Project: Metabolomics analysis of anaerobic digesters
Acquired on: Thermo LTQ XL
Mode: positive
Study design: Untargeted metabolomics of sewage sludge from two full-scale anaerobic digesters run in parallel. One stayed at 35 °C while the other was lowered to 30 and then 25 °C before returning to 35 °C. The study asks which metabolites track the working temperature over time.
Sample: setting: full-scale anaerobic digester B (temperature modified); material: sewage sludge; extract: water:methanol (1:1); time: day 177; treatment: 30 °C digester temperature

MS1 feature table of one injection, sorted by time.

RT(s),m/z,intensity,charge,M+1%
2,60.044,2.9e5,-,-
3,59.060,2.2e5,-,-
5,64.015,3.8e5,-,-
7,64.015,3.5e5,-,-
8,88.075,4.0e5,-,-
8,59.060,2.6e5,-,-
8,378.322,8.4e3,-,-
9,325.072,8.1e3,-,-
10,59.060,2.3e5,-,-
10,286.107,1.3e4,-,-
12,152.959,1.1e4,-,-
12,168.932,1.0e4,-,-
13,64.015,3.3e5,-,-
15,182.948,2.2e4,-,-
18,64.015,3.6e5,-,-
18,60.044,3.3e5,-,-
18,286.122,8.7e3,-,-
19,59.060,2.3e5,-,-
19,80.993,8.1e3,-,-
20,64.015,4.0e5,-,-
21,268.097,1.1e4,-,-
22,111.066,1.1e4,-,-
23,277.960,2.7e4,-,-
23,123.092,1.3e4,-,-
24,60.044,3.8e5,-,-
24,268.103,1.1e5,-,-
24,344.225,7.5e4,1,18
24,260.933,6.9e4,-,-
24,358.241,1.8e4,-,-
24,180.976,1.3e4,-,-
24,351.139,1.1e4,-,-
24,262.929,8.4e3,-,-
25,330.209,1.5e5,1,10
25,316.194,3.1e4,-,-
25,281.862,8.0e3,-,-
27,590.480,8.2e3,-,-
28,60.044,2.8e5,-,-
30,286.108,9.5e3,-,-
31,286.106,8.9e3,-,-
32,427.377,9.6e4,1,21
32,444.403,1.4e4,-,-
33,59.060,2.1e5,-,-
33,279.159,1.8e4,1,20
33,391.284,1.4e4,1,31
34,88.075,3.5e5,-,-
35,372.274,7.2e4,1,18
35,270.279,2.0e4,-,-
35,254.153,2.0e4,-,-
35,304.175,8.7e3,-,-
36,245.132,1.4e4,-,-
36,228.961,1.2e4,-,-
36,276.144,1.2e4,-,-
36,203.121,1.1e4,-,-
36,267.172,1.1e4,-,-
36,133.027,8.3e3,-,-
36,273.185,8.2e3,-,-
37,308.170,1.4e5,1,10
37,291.143,8.6e4,1,10
37,306.300,1.8e4,-,-
37,289.273,1.7e4,-,-
37,322.186,1.7e4,-,-
37,338.342,1.7e4,-,-
37,305.159,1.4e4,-,-
37,233.138,1.2e4,-,-
38,350.326,9.3e4,1,20
38,333.300,6.1e4,1,14
38,205.107,2.0e4,-,-
38,364.342,1.8e4,1,22
38,286.143,1.5e4,-,-
38,526.518,1.1e4,-,-
38,329.099,1.0e4,-,-
39,336.310,4.7e4,-,-
39,319.284,3.3e4,1,12
39,453.167,1.5e4,-,-
39,566.549,1.2e4,-,-
39,391.341,1.0e4,-,-
39,554.550,9.5e3,-,-
39,473.263,8.2e3,-,-
40,432.237,1.2e5,1,21
40,415.211,9.1e4,1,25
40,357.311,8.0e4,1,19
40,540.533,1.7e4,1,40
40,408.368,1.5e4,1,22
40,369.169,1.0e4,-,-
40,308.279,9.9e3,-,-
40,291.252,8.4e3,-,-
40,276.180,7.9e3,-,-
41,425.136,4.7e4,1,23
41,445.232,3.3e4,-,-
41,216.159,3.3e4,-,-
41,474.247,2.2e4,-,-
41,228.232,1.9e4,-,-
41,265.107,1.0e4,-,-
41,281.101,1.0e4,-,-
42,394.352,3.1e4,-,-
42,380.337,2.7e4,-,-
42,363.310,1.6e4,-,-
43,258.242,4.0e5,1,10
43,228.195,5.7e4,1,17
43,298.274,2.0e4,-,-
43,377.326,1.5e4,-,-
43,584.560,1.4e4,-,-
43,570.544,1.2e4,1,56
43,556.528,8.4e3,-,-
44,64.015,4.0e5,-,-
44,237.102,2.7e4,-,-
44,452.394,1.3e4,-,-
44,221.175,1.3e4,-,-
44,317.247,1.2e4,-,-
44,149.022,1.1e4,-,-
44,168.933,9.0e3,-,-
45,207.159,8.6e4,1,8
45,171.149,5.8e4,-,-
45,243.170,3.3e4,-,-
45,224.185,2.1e4,-,-
45,179.972,1.3e4,-,-
45,214.180,9.8e3,-,-
45,482.368,8.6e3,-,-
45,89.079,8.1e3,-,-
45,231.159,3.5e4,-,-
45,438.378,3.5e4,1,24
45,244.227,3.3e4,-,-
45,249.169,2.8e4,-,-
45,81.987,2.5e4,-,-
45,83.060,2.1e4,-,-
45,191.127,2.0e4,-,-
45,115.075,1.8e4,-,-
45,208.154,1.3e4,-,-
45,271.151,1.2e4,-,-
45,540.410,8.3e3,-,-
45,510.435,8.1e3,-,-
46,324.238,5.6e4,1,20
46,159.043,5.5e4,-,-
46,424.363,4.5e4,-,-
46,490.351,1.3e4,-,-
46,289.201,1.2e4,-,-
46,329.193,1.1e4,-,-
46,104.992,1.1e4,-,-
46,227.164,9.9e3,-,-
46,212.164,9.6e3,-,-
46,345.167,8.3e3,-,-
47,251.185,3.3e5,-,-
47,288.253,2.0e5,-,-
47,144.982,8.5e4,-,-
47,502.373,5.8e4,-,-
47,382.279,4.2e4,-,-
47,146.980,4.2e4,-,-
47,142.016,3.9e4,-,-
47,440.321,3.7e4,-,-
47,286.237,3.5e4,-,-
47,498.363,3.3e4,-,-
47,277.960,1.2e4,-,-
47,296.258,8.0e3,-,-
48,295.227,3.0e5,-,-
48,500.379,2.0e5,-,-
48,193.143,1.6e5,-,-
48,442.337,1.5e5,-,-
48,384.295,1.4e5,-,-
48,269.211,1.1e5,-,-
48,293.211,1.0e5,-,-
48,367.269,8.8e4,-,-
48,168.138,7.7e4,-,-
48,526.431,7.3e4,-,-
48,512.415,5.6e4,-,-
48,570.456,5.4e4,-,-
48,482.405,4.3e4,-,-
48,491.373,4.3e4,-,-
48,556.441,4.1e4,-,-
48,273.167,4.1e4,-,-
48,468.388,3.5e4,-,-
48,316.284,3.2e4,-,-
48,556.404,2.9e4,-,-
48,540.446,2.4e4,-,-
48,309.206,2.3e4,-,-
48,672.491,1.8e4,-,-
48,286.122,8.7e3,-,-
48,301.216,7.9e3,-,-
49,616.462,8.3e4,-,-
49,284.221,5.9e4,-,-
49,244.190,3.5e4,-,-
49,400.290,3.4e4,-,-
49,114.091,2.9e4,-,-
49,732.548,2.7e4,-,-
49,308.095,2.3e4,-,-
49,342.248,1.3e4,-,-
49,105.042,1.1e4,-,-
49,288.117,1.0e4,-,-
50,300.289,1.2e5,-,-
50,614.447,2.2e4,1,55
50,256.263,2.2e4,-,-
50,363.164,2.0e4,-,-
50,286.118,1.9e4,-,-
50,289.161,1.6e4,-,-
50,268.097,1.4e4,-,-
50,66.148,1.2e4,-,-
50,194.536,7.7e3,-,-
51,60.044,3.7e5,-,-
51,406.202,2.8e5,1,22
51,304.299,3.8e4,-,-
51,326.378,1.1e4,-,-
52,358.367,2.5e4,-,-
52,118.086,1.9e4,-,-
53,123.091,1.3e5,-,-
53,74.096,6.8e4,-,-
53,101.071,3.9e4,-,-
53,124.086,3.8e4,-,-
53,316.211,1.8e4,-,-
53,399.357,1.3e4,-,-
54,165.109,1.9e4,-,-
54,356.352,1.6e4,-,-
54,246.206,1.6e4,-,-
54,334.295,1.1e4,-,-
55,330.336,3.0e4,1,22
55,118.086,2.6e4,-,-
55,328.320,2.3e4,-,-
56,302.305,4.8e4,1,16
58,177.043,7.0e4,-,-
58,74.096,6.6e4,-,-
58,227.175,2.8e4,-,-
59,83.060,5.7e4,-,-
59,287.116,2.7e4,-,-
59,370.331,1.3e4,-,-
60,372.347,1.6e4,1,24
61,88.063,1.8e4,-,-
62,194.070,8.7e3,-,-
63,712.066,1.4e4,-,-
63,279.158,1.2e4,-,-
63,122.096,1.2e4,-,-
64,207.159,1.9e4,-,-
64,141.066,1.0e4,-,-
64,82.052,9.2e3,-,-
64,81.044,8.5e3,-,-
64,143.063,8.2e3,-,-
65,717.061,9.7e4,-,-
65,340.047,6.7e4,-,-
65,719.058,3.8e4,-,-
65,105.090,8.1e3,-,-
65,114.091,2.0e4,-,-
65,276.280,1.0e4,-,-
66,339.049,9.8e3,-,-
66,415.324,8.3e3,-,-
66,710.069,7.7e3,-,-
67,287.116,1.9e4,-,-
67,142.016,9.4e3,-,-
67,397.294,7.7e3,-,-
68,165.113,9.5e3,-,-
70,124.087,1.2e4,-,-
70,733.996,7.7e3,-,-
74,342.044,2.8e4,-,-
74,707.075,2.5e4,-,-
74,88.063,2.0e4,-,-
74,243.097,1.9e4,-,-
74,127.050,1.8e4,-,-
74,391.284,8.3e3,-,-
74,89.059,8.2e3,-,-
75,101.070,1.4e4,-,-
75,234.040,9.3e3,-,-
75,605.033,8.6e3,-,-
75,173.078,7.7e3,-,-
76,88.063,1.7e4,-,-
77,503.376,8.8e3,-,-
78,59.060,3.0e5,-,-
78,287.043,4.1e4,-,-
78,452.394,9.5e3,-,-
79,64.015,1.5e5,-,-
79,164.110,1.4e5,-,-
81,177.043,1.6e5,-,-
82,195.122,1.7e5,-,-
82,168.122,2.2e4,-,-
82,232.043,1.7e4,-,-
82,459.350,9.5e3,-,-
82,274.266,9.3e3,-,-
83,151.096,4.9e4,-,-
83,101.071,1.4e4,-,-
83,274.280,8.2e3,-,-
84,716.060,9.1e3,-,-
85,89.059,1.3e4,-,-
85,196.125,1.1e4,-,-
85,344.041,7.8e3,-,-
85,64.015,2.2e5,-,-
85,179.040,1.5e5,-,-
86,482.404,1.6e4,-,-
88,210.133,2.6e4,-,-
88,217.104,2.5e4,-,-
88,114.091,1.7e4,-,-
88,394.351,1.3e4,-,-
88,246.206,8.5e3,-,-
89,483.408,9.7e3,-,-
91,212.149,3.0e4,-,-
92,83.060,6.3e4,-,-
92,159.043,3.4e4,-,-
92,318.300,1.6e4,-,-
92,81.987,1.2e4,-,-
92,285.031,1.1e4,-,-
94,397.294,8.6e3,-,-
95,113.034,8.8e3,-,-
96,133.085,1.1e4,-,-
96,408.367,9.0e3,-,-
96,124.087,7.9e3,-,-
96,274.280,7.7e3,-,-
98,59.060,2.6e5,-,-
98,60.044,2.2e5,-,-
98,74.096,5.4e4,-,-
98,245.076,2.2e4,-,-
98,283.034,8.0e3,-,-
99,175.096,4.2e4,-,-
99,88.063,1.3e4,-,-
100,71.037,7.7e3,-,-
102,165.113,1.2e4,-,-
103,196.067,9.3e3,-,-
104,64.015,2.5e5,-,-
106,122.096,9.6e3,-,-
106,105.042,8.6e3,-,-
107,79.989,2.7e5,-,-
107,496.419,8.7e3,-,-
108,60.044,2.3e5,-,-
110,526.430,1.0e4,-,-
110,81.044,8.1e3,-,-
111,165.112,8.5e3,-,-
112,144.981,3.6e4,-,-
112,124.087,1.0e4,-,-
113,230.046,1.3e4,-,-
114,64.015,2.3e5,-,-
114,502.372,2.0e4,-,-
114,438.378,1.7e4,-,-
114,287.116,1.5e4,-,-
115,59.060,2.8e5,-,-
115,79.989,2.6e5,-,-
115,289.041,1.5e4,-,-
115,122.096,1.1e4,-,-
115,114.091,1.0e4,-,-
116,81.987,1.6e4,-,-
116,240.152,9.1e3,-,-
118,164.110,1.3e5,1,5
118,468.388,9.7e3,-,-
118,512.414,7.9e3,-,-
120,59.060,2.9e5,-,-
121,714.063,1.6e4,-,-
121,88.063,1.5e4,-,-
122,733.996,9.5e3,-,-
123,266.124,3.0e4,-,-
123,261.130,1.4e4,-,-
124,64.015,2.9e5,-,-
124,60.044,2.8e5,-,-
124,256.175,3.8e4,-,-
124,254.159,2.5e4,-,-
124,354.284,9.7e3,-,-
125,181.037,3.6e4,-,-
126,142.016,2.3e4,-,-
126,82.052,8.6e3,-,-
127,219.122,1.6e4,-,-
128,79.989,3.5e5,-,-
128,60.044,2.8e5,-,-
128,114.091,1.0e4,-,-
128,483.407,7.7e3,-,-
129,239.148,7.4e4,-,-
129,101.071,1.5e4,-,-
130,59.060,2.7e5,-,-
135,60.044,2.7e5,-,-
137,64.015,3.1e5,1,2
137,230.247,1.2e4,-,-
138,136.061,5.4e4,-,-
138,88.063,1.1e4,-,-
138,165.113,7.7e3,-,-
140,79.989,3.6e5,1,1
142,242.284,4.4e4,-,-
142,731.999,8.2e3,-,-
142,95.060,8.0e3,-,-
142,287.029,7.8e3,-,-
146,136.061,7.9e4,-,-
147,79.989,4.1e5,-,-
147,59.060,3.0e5,-,-
147,60.044,3.0e5,-,-
148,81.987,1.4e4,-,-
149,81.044,1.0e4,-,-
150,64.015,3.5e5,1,2
150,735.993,1.1e4,-,-
151,164.109,1.4e5,-,-
152,137.045,2.6e5,-,-
152,206.900,1.1e4,-,-
153,79.989,4.0e5,-,-
153,207.159,1.4e4,-,-
153,733.996,8.4e3,-,-
154,243.287,1.0e4,-,-
155,230.247,9.1e3,-,-
156,81.987,1.5e4,-,-
157,60.044,2.8e5,-,-
159,105.042,1.4e4,-,-
161,79.989,2.9e5,-,-
161,716.060,1.0e4,-,-
163,252.102,1.3e4,-,-
163,424.362,9.3e3,-,-
164,336.053,4.2e4,-,-
164,721.055,1.7e4,-,-
164,459.350,1.1e4,-,-
165,709.072,9.0e4,1,7
165,342.044,3.1e4,-,-
165,252.113,1.7e4,-,-
165,194.070,8.9e3,-,-
166,283.175,2.0e4,-,-
